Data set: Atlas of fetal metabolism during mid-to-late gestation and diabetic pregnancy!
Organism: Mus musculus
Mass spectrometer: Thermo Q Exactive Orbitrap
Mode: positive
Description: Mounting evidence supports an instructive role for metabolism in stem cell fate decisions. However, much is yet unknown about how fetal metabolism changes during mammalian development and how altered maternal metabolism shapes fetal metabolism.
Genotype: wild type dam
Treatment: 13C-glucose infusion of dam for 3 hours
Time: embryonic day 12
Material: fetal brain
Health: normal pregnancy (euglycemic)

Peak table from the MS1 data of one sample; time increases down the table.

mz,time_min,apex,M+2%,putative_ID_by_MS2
780.551,1.46,1.8e6,-,
834.597,1.46,1.4e6,-,
832.581,1.46,1.4e6,-,
836.612,1.46,1.0e6,-,
750.539,1.46,9.0e5,-,
419.314,1.46,8.6e5,-,
830.567,1.46,7.8e5,-,
754.535,1.46,7.4e5,-,
389.252,1.46,7.1e5,-,
441.786,1.46,7.0e5,-,
680.478,1.46,6.7e5,-,
767.536,1.46,6.6e5,-,
740.520,1.46,6.2e5,-,
804.551,1.46,5.5e5,-,
84.620,1.46,5.4e5,-,
81.505,1.46,5.3e5,-,
790.534,1.46,4.9e5,-,
738.575,1.46,4.8e5,-,
294.860,1.46,4.7e5,-,
86.951,1.46,4.5e5,-,
628.193,1.46,3.9e5,-,
84.396,1.46,3.7e5,-,
794.602,1.46,3.7e5,-,
85.396,1.46,3.4e5,-,
257.184,1.46,3.2e5,-,
716.520,1.46,3.2e5,-,
350.205,1.46,3.0e5,-,
527.335,1.46,2.5e5,-,
732.551,1.51,2.4e7,30,
760.582,1.51,2.3e7,16,PC 34:1; C42H82NO8P [M+H]+
758.566,1.51,1.5e7,-,
502.314,1.51,7.6e6,-,
706.535,1.51,5.5e6,19,PC 30:0; C38H76NO8P [M+H]+
730.535,1.51,5.3e6,-,
452.320,1.51,3.6e6,-,
704.520,1.51,3.3e6,-,
756.551,1.51,2.9e6,-,
282.403,1.51,1.6e6,-,
391.283,1.51,1.6e6,-,
485.288,1.51,1.4e6,-,
81.394,1.51,1.3e6,-,
84.508,1.51,1.2e6,-,
466.174,1.51,1.1e6,-,
384.771,1.51,1.0e6,-,
338.340,1.51,9.2e5,-,
619.611,1.51,9.1e5,-,
84.285,1.51,8.6e5,-,
724.525,1.51,8.1e5,-,
744.551,1.51,6.1e5,-,
563.898,1.51,5.7e5,-,
746.566,1.51,5.4e5,-,
747.606,1.51,5.4e5,-,
451.162,1.51,5.3e5,-,
299.257,1.51,4.8e5,-,
702.503,1.51,4.0e5,-,
379.246,1.51,3.7e5,-,
435.393,1.51,3.6e5,-,
87.399,1.51,3.3e5,-,
526.359,1.51,3.2e5,-,
81.170,1.51,3.2e5,-,
91.286,1.51,3.1e5,-,
607.502,1.51,3.1e5,-,
390.320,1.51,3.1e5,-,
78.503,1.51,3.0e5,-,
87.175,1.51,2.8e5,-,
350.325,1.51,2.7e5,-,
591.580,1.55,2.3e6,-,
282.222,1.55,2.2e6,-,
310.309,1.55,2.2e6,-,
593.596,1.55,1.5e6,-,
563.512,1.55,1.5e6,-,
282.304,1.55,1.1e6,-,
468.190,1.55,1.0e6,-,
766.550,1.55,9.9e5,-,
568.584,1.55,8.8e5,-,
678.504,1.55,8.5e5,-,
312.324,1.55,8.3e5,-,
563.490,1.55,7.3e5,-,
563.462,1.55,7.2e5,-,
83.085,1.55,5.8e5,-,
916.557,1.55,5.6e5,-,
728.520,1.55,5.4e5,-,
563.621,1.55,4.9e5,-,
450.377,1.55,4.4e5,-,
279.158,1.55,4.4e5,-,
744.587,1.55,4.1e5,-,
71.085,1.55,3.8e5,-,
482.403,1.55,3.8e5,-,
400.304,1.55,2.9e5,-,
282.278,1.60,6.2e8,2,
563.549,1.60,3.2e8,-,
561.533,1.60,5.9e7,-,
565.564,1.60,5.2e7,8,
284.293,1.60,3.5e7,2,
299.304,1.60,2.9e7,2,C18H39N2O+
404.218,1.60,2.5e6,24,
245.225,1.60,1.2e6,25,
70.569,1.60,1.2e6,-,
301.320,1.60,8.1e5,-,
325.320,1.60,8.1e5,-,
